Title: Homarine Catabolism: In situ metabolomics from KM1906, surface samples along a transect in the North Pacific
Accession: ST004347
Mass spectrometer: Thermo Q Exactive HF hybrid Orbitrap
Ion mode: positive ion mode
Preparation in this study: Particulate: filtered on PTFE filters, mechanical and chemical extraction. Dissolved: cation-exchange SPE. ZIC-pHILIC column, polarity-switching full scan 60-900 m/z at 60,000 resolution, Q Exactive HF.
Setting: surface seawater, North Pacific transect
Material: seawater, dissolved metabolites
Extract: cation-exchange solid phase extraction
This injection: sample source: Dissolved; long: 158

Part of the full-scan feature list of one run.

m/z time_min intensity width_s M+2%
162.113 8.11 4.6e4 33 -
445.165 8.11 2.6e4 39 -
162.984 8.11 2.6e4 102 -
416.847 8.11 2.4e4 52 -
199.127 8.11 2.3e4 31 -
115.076 8.11 1.9e4 12 -
230.065 8.11 1.9e4 35 -
239.065 8.11 1.8e4 29 -
211.097 8.11 1.6e4 7 -
217.061 8.12 3.2e4 19 -
131.045 8.12 1.6e4 15 -
202.922 8.12 1.6e4 13 -
192.093 8.12 1.5e4 8 -
186.149 8.14 2.6e4 61 -
98.061 8.14 2.0e4 61 -
142.996 8.14 1.8e4 30 -
318.028 8.14 1.7e4 51 -
202.108 8.14 1.6e4 17 -
159.076 8.15 2.1e4 19 -
129.077 8.15 2.0e4 90 -
178.107 8.15 1.8e4 46 -
145.170 8.15 1.8e4 48 -
456.883 8.17 1.6e4 31 -
378.862 8.20 2.3e4 43 -
402.885 8.23 2.5e4 14 -
556.843 8.23 1.9e4 20 -
142.086 8.23 1.6e4 25 -
165.139 8.24 1.8e4 15 -
342.107 8.24 1.7e4 6 -
131.163 8.28 1.7e4 38 -
142.080 8.29 2.8e4 8 -
273.254 8.29 1.7e4 37 -
275.104 8.29 1.7e4 24 -
227.201 8.31 1.7e4 39 -
93.070 8.31 1.6e4 15 -
111.056 8.32 8.8e4 29 -
168.066 8.32 6.0e4 22 -
73.077 8.32 5.4e4 155 -
146.081 8.32 1.9e4 34 -
117.066 8.32 1.8e4 35 -
284.295 8.32 1.5e4 8 -
191.053 8.34 9.0e4 19 -
335.986 8.34 3.7e4 15 -
222.112 8.34 3.5e4 24 -
141.983 8.34 1.7e4 34 -
105.070 8.34 1.6e4 25 -
140.082 8.36 2.7e4 48 -
107.050 8.36 2.5e4 27 -
708.512 8.36 1.7e4 34 -
355.934 8.36 1.7e4 17 -
337.983 8.37 5.6e4 21 -
101.079 8.37 2.0e4 22 -
113.033 8.37 1.7e4 25 -
229.031 8.37 1.7e4 9 -
420.847 8.37 1.7e4 12 -
243.958 8.37 1.5e4 7 -
167.922 8.39 4.2e4 18 -
164.045 8.39 3.8e4 22 -
207.049 8.39 3.3e4 19 -
193.010 8.39 3.2e4 25 -
149.971 8.39 2.7e4 16 -
132.066 8.39 2.2e4 21 -
198.149 8.39 2.0e4 57 -
158.081 8.39 2.0e4 38 -
286.117 8.39 2.0e4 35 -
422.845 8.39 1.7e4 10 -
355.368 8.40 3.6e4 102 -
536.166 8.40 2.9e4 68 -
209.013 8.40 2.0e4 39 -
142.869 8.40 1.9e4 17 -
134.081 8.40 1.9e4 22 -
164.092 8.40 1.8e4 7 -
168.158 8.40 1.7e4 77 -
157.170 8.40 1.6e4 37 -
156.038 8.40 1.6e4 16 -
196.081 8.42 1.9e4 73 -
71.050 8.42 1.8e4 73 -
216.160 8.42 1.6e4 6 -
141.955 8.42 1.6e4 15 -
165.924 8.43 3.7e4 20 -
138.028 8.43 3.7e4 21 -
156.051 8.43 3.6e4 20 -
153.091 8.43 1.8e4 22 -
111.081 8.43 1.7e4 121 -
123.085 8.45 8.3e4 17 -
152.057 8.45 6.4e4 20 -
189.066 8.45 5.0e4 15 -
178.123 8.45 2.6e4 92 -
258.117 8.45 2.6e4 24 -
147.973 8.45 2.4e4 12 -
207.040 8.45 2.3e4 20 -
180.102 8.45 2.2e4 47 -
439.891 8.45 1.9e4 10 -
208.170 8.45 1.8e4 12 -
395.920 8.45 1.7e4 45 -
218.063 8.46 2.7e4 26 -
140.871 8.46 1.7e4 12 -
167.045 8.48 2.8e4 19 -
73.040 8.48 1.6e4 7 -
97.051 8.48 1.6e4 8 -
154.057 8.49 5.5e4 20 -
276.128 8.49 1.9e4 9 -
114.055 8.51 2.4e4 19 -
199.018 8.51 1.9e4 20 -
230.175 8.51 1.7e4 22 -
131.162 8.51 1.6e4 7 -
115.087 8.51 1.6e4 10 -
170.118 8.51 1.6e4 14 -
314.147 8.53 2.0e4 29 -
144.063 8.53 1.9e4 19 -
125.096 8.54 1.7e4 16 -
169.061 8.54 1.6e4 22 -
174.994 8.54 1.6e4 16 -
111.069 8.54 1.5e4 7 -
236.149 8.56 3.7e4 18 -
148.097 8.56 3.2e4 40 -
294.076 8.56 3.1e4 17 -
157.097 8.56 2.3e4 46 -
149.035 8.56 2.3e4 17 -
397.916 8.56 2.1e4 11 -
144.081 8.56 1.8e4 13 -
68.050 8.56 1.8e4 44 -
133.105 8.56 1.8e4 20 -
106.066 8.56 1.6e4 12 -
212.074 8.57 5.0e4 25 -
304.248 8.57 2.3e4 77 -
340.348 8.57 2.2e4 26 -
356.280 8.57 1.9e4 57 -
155.118 8.57 1.8e4 38 -
189.123 8.57 1.6e4 12 -
266.181 8.57 1.6e4 8 -
181.061 8.60 2.2e4 19 -
108.045 8.60 2.0e4 14 -
134.071 8.62 2.2e4 21 -
143.082 8.62 1.9e4 25 -
314.147 8.62 1.8e4 56 -
102.067 8.62 1.6e4 11 -
128.143 8.62 1.6e4 6 -
165.058 8.63 4.0e4 16 -
84.058 8.63 2.6e4 15 -
129.102 8.63 2.4e4 17 -
227.341 8.63 2.1e4 34 -
244.264 8.63 1.9e4 35 -
113.060 8.63 1.7e4 23 -
204.114 8.65 1.6e4 12 -
160.097 8.67 6.4e4 18 -
141.038 8.70 5.0e4 19 -
79.125 8.70 1.9e4 19 -
147.080 8.70 1.9e4 12 -
136.039 8.71 3.3e4 20 -
142.080 8.71 2.7e4 20 -
125.130 8.73 6.8e4 21 -
173.092 8.73 2.3e4 17 -
473.897 8.73 1.8e4 7 -
77.039 8.74 2.7e4 41 -
324.217 8.74 1.7e4 9 -
210.930 8.74 1.6e4 17 -
105.034 8.76 1.7e4 64 -
235.081 8.78 5.6e4 191 -
170.100 8.78 4.7e4 16 -
230.048 8.78 2.6e4 14 -
318.028 8.78 2.3e4 12 -
268.060 8.78 2.0e4 41 -
213.094 8.78 2.0e4 53 -
81.135 8.78 1.9e4 9 -
425.267 8.78 1.7e4 11 -
479.865 8.78 1.7e4 21 -
240.918 8.79 3.8e4 37 -
78.956 8.79 2.2e4 43 -
556.842 8.79 2.1e4 29 -
680.481 8.79 1.6e4 35 -
169.086 8.79 1.6e4 8 -
115.050 8.81 2.2e4 25 -
402.884 8.81 1.9e4 36 -
229.082 8.82 2.5e4 19 -
378.862 8.82 2.4e4 36 -
179.045 8.82 2.0e4 23 -
89.060 8.82 2.0e4 210 -
114.066 8.82 2.0e4 19 -
206.102 8.82 1.8e4 15 -
125.082 8.82 1.7e4 27 -
141.983 8.84 1.6e4 7 -
200.071 8.85 7.0e4 17 -
319.055 8.85 1.9e4 31 -
188.948 8.85 1.6e4 26 -
300.885 8.87 4.7e4 35 -
115.087 8.87 1.6e4 23 -
194.103 8.88 2.3e4 25 -
206.045 8.88 2.2e4 23 -
356.880 8.90 7.2e4 39 -
395.920 8.90 2.2e4 37 -
139.112 8.92 1.8e4 19 -
430.024 8.92 1.8e4 36 -
275.928 8.92 1.7e4 19 -
164.981 8.92 1.7e4 20 -
170.045 8.92 1.6e4 15 -
235.042 8.93 6.8e4 18 -
127.050 8.93 5.8e4 17 -
212.074 8.93 4.9e4 17 -
224.128 8.93 2.3e4 21 -
291.069 8.93 1.7e4 22 -
176.139 8.93 1.6e4 12 -
146.081 8.93 1.6e4 13 -
338.870 8.95 2.9e4 39 -
294.972 8.95 2.0e4 36 -
113.060 8.95 1.8e4 15 -
143.107 8.95 1.7e4 51 -
133.105 8.95 1.6e4 26 -
357.880 8.95 1.6e4 27 -
196.080 8.96 1.7e4 5 -
144.081 8.96 1.7e4 22 -
438.829 8.96 1.6e4 30 -
183.965 8.98 7.5e4 19 -
99.092 8.98 1.6e4 16 -
118.050 9.00 2.8e4 17 -
445.165 9.00 1.9e4 46 -
140.021 9.00 1.5e4 13 -
60.058 9.01 4.0e4 80 -
556.843 9.01 1.7e4 16 -
155.081 9.03 2.3e4 11 -
252.025 9.03 1.5e4 9 -
168.946 9.04 4.5e4 31 -
137.984 9.04 4.3e4 28 -
195.000 9.04 2.8e4 9 -
416.847 9.04 2.7e4 39 -
166.975 9.04 2.1e4 44 -
182.027 9.04 2.0e4 19 -
147.080 9.04 1.9e4 17 -
130.123 9.04 1.6e4 31 -
318.939 9.04 1.6e4 21 -
218.936 9.06 7.8e4 46 -
144.927 9.06 5.1e4 40 -
145.097 9.06 2.4e4 27 -
188.027 9.06 2.3e4 41 -
280.900 9.06 2.2e4 33 -
397.916 9.06 2.1e4 30 -
188.128 9.06 2.0e4 53 -
84.081 9.06 1.8e4 18 -
135.016 9.06 1.7e4 6 -
136.076 9.06 1.6e4 32 -
98.061 9.06 1.5e4 14 -
316.188 9.07 3.3e4 10 -
234.918 9.07 3.0e4 32 -
322.910 9.07 2.9e4 42 -
162.929 9.07 1.9e4 39 -
96.958 9.07 1.9e4 29 -
103.132 9.07 1.7e4 13 -
152.071 9.07 1.5e4 13 -
100.040 9.09 6.4e4 18 -
202.922 9.09 2.6e4 21 -
266.100 9.09 1.8e4 28 -
475.894 9.09 1.8e4 19 -
193.134 9.09 1.8e4 33 -
168.066 9.10 2.7e4 30 -
261.143 9.10 2.1e4 48 -
294.076 9.10 1.7e4 13 -
116.053 9.10 1.6e4 22 -
157.170 9.10 1.6e4 12 -
167.079 9.12 2.8e4 17 -
256.118 9.12 1.7e4 15 -
168.158 9.12 1.5e4 7 -
279.903 9.13 2.4e4 42 -
227.338 9.13 2.0e4 23 -
247.129 9.13 1.8e4 20 -
120.102 9.17 4.5e4 13 -
120.096 9.17 3.1e4 19 -
75.097 9.17 2.2e4 17 -
414.839 9.17 1.9e4 4 -
156.150 9.17 1.8e4 19 -
356.280 9.17 1.6e4 21 -
76.103 9.18 7.4e4 17 -
232.060 9.18 3.5e4 16 -
124.112 9.18 2.8e4 12 -
105.034 9.18 2.0e4 24 -
202.180 9.18 1.9e4 121 -
155.118 9.18 1.9e4 6 -
172.039 9.18 1.7e4 11 -
372.089 9.18 1.7e4 7 -
355.934 9.18 1.6e4 18 -
373.095 9.21 5.7e4 12 -
184.061 9.21 2.4e4 16 -
304.175 9.21 2.3e4 8 -
336.862 9.21 2.1e4 4 -
154.086 9.21 1.8e4 22 -
101.079 9.21 1.8e4 19 -
278.893 9.21 1.7e4 6 -
190.050 9.23 7.9e4 20 -
418.153 9.23 3.3e4 10 -
201.092 9.23 2.5e4 12 -
289.176 9.23 2.1e4 41 -
227.336 9.23 1.9e4 22 -
286.117 9.23 1.8e4 26 -
183.102 9.23 1.8e4 9 -
354.873 9.23 1.5e4 5 -
258.040 9.24 2.2e4 16 -
340.348 9.24 1.9e4 24 -
263.952 9.24 1.6e4 8 -
349.994 9.26 4.4e4 25 -
211.108 9.26 2.1e4 32 -
164.141 9.26 2.1e4 7 -
148.039 9.26 2.0e4 33 -
254.824 9.27 2.5e4 18 -
144.102 9.27 2.5e4 22 -
186.197 9.27 2.0e4 69 -
123.067 9.27 1.7e4 13 -
425.267 9.27 1.6e4 13 -
202.108 9.27 1.5e4 22 -
205.993 9.29 2.5e4 22 -
261.144 9.29 1.7e4 7 -
212.165 9.29 1.6e4 15 -
256.821 9.30 3.5e4 22 -
456.883 9.30 2.2e4 56 -
257.153 9.32 5.2e4 26 -
60.058 9.32 4.4e4 21 -
104.024 9.32 1.9e4 13 -
314.780 9.32 1.8e4 6 -
227.339 9.32 1.7e4 6 -
116.053 9.32 1.6e4 17 -
351.991 9.34 3.2e4 24 -
200.008 9.34 1.6e4 18 -
244.061 9.35 4.8e4 20 -
148.034 9.35 4.3e4 58 -
198.862 9.35 4.0e4 22 -
113.043 9.35 3.7e4 18 -
194.045 9.35 3.5e4 13 -
196.865 9.35 3.5e4 22 -
207.040 9.35 3.4e4 19 -
115.051 9.35 3.3e4 14 -
198.149 9.35 2.1e4 59 -
252.144 9.35 2.0e4 33 -
294.033 9.37 4.3e4 27 -
285.200 9.37 2.2e4 31 -
149.035 9.37 2.1e4 15 -
258.818 9.37 1.8e4 21 -
221.938 9.37 1.7e4 9 -
680.481 9.37 1.6e4 34 -
159.065 9.37 1.6e4 19 -
121.975 9.38 3.7e4 21 -
288.156 9.38 2.1e4 13 -
123.972 9.38 1.8e4 9 -
180.102 9.38 1.7e4 8 -
241.003 9.38 1.6e4 34 -
140.959 9.40 9.0e4 64 -
138.907 9.40 6.0e4 23 -
198.011 9.40 4.5e4 21 -
226.107 9.40 3.7e4 48 -
156.984 9.40 3.3e4 20 -
231.875 9.40 1.9e4 18 -
200.859 9.40 1.7e4 19 -
416.216 9.40 1.6e4 13 -
173.916 9.40 1.6e4 12 -
244.118 9.41 5.1e4 38 -
140.904 9.41 4.5e4 20 -
458.847 9.41 2.5e4 31 -
409.950 9.41 2.4e4 25 -
520.356 9.41 2.3e4 16 -
407.953 9.41 2.2e4 24 -
233.872 9.41 1.8e4 21 -
174.994 9.44 2.6e4 30 -
214.943 9.44 2.5e4 18 -
475.894 9.44 1.7e4 10 -
574.853 9.44 1.6e4 16 -
167.045 9.46 2.1e4 14 -
216.940 9.46 1.9e4 12 -
96.922 9.48 3.9e4 27 -
217.118 9.48 1.9e4 26 -
105.068 9.49 1.9e4 45 -
213.094 9.49 1.5e4 6 -
107.061 9.51 2.9e4 6 -
73.085 9.51 1.9e4 26 -
106.066 9.51 1.7e4 9 -
127.075 9.51 1.6e4 114 -
105.034 9.51 1.6e4 28 -
147.997 9.52 2.8e4 12 -
123.117 9.52 2.6e4 28 -
355.935 9.52 2.0e4 26 -
125.082 9.52 2.0e4 33 -
136.062 9.52 1.7e4 17 -
133.061 9.52 1.7e4 22 -
84.081 9.52 1.6e4 19 -
143.082 9.54 4.6e4 17 -
276.895 9.54 4.1e4 13 -
189.015 9.54 2.5e4 16 -
556.842 9.54 2.5e4 15 -
151.097 9.54 2.4e4 40 -
115.076 9.54 2.4e4 79 -
436.342 9.54 2.0e4 47 -
476.857 9.54 2.0e4 30 -
122.060 9.54 1.9e4 25 -
97.051 9.54 1.9e4 11 -
230.065 9.54 1.8e4 57 -
356.280 9.54 1.8e4 18 -
130.134 9.54 1.6e4 12 -
146.000 9.55 7.3e4 13 -
96.056 9.55 3.4e4 15 -
288.290 9.55 2.2e4 149 -
96.033 9.55 2.1e4 70 -
125.096 9.55 2.1e4 72 -
312.872 9.55 1.8e4 24 -
120.081 9.55 1.6e4 5 -
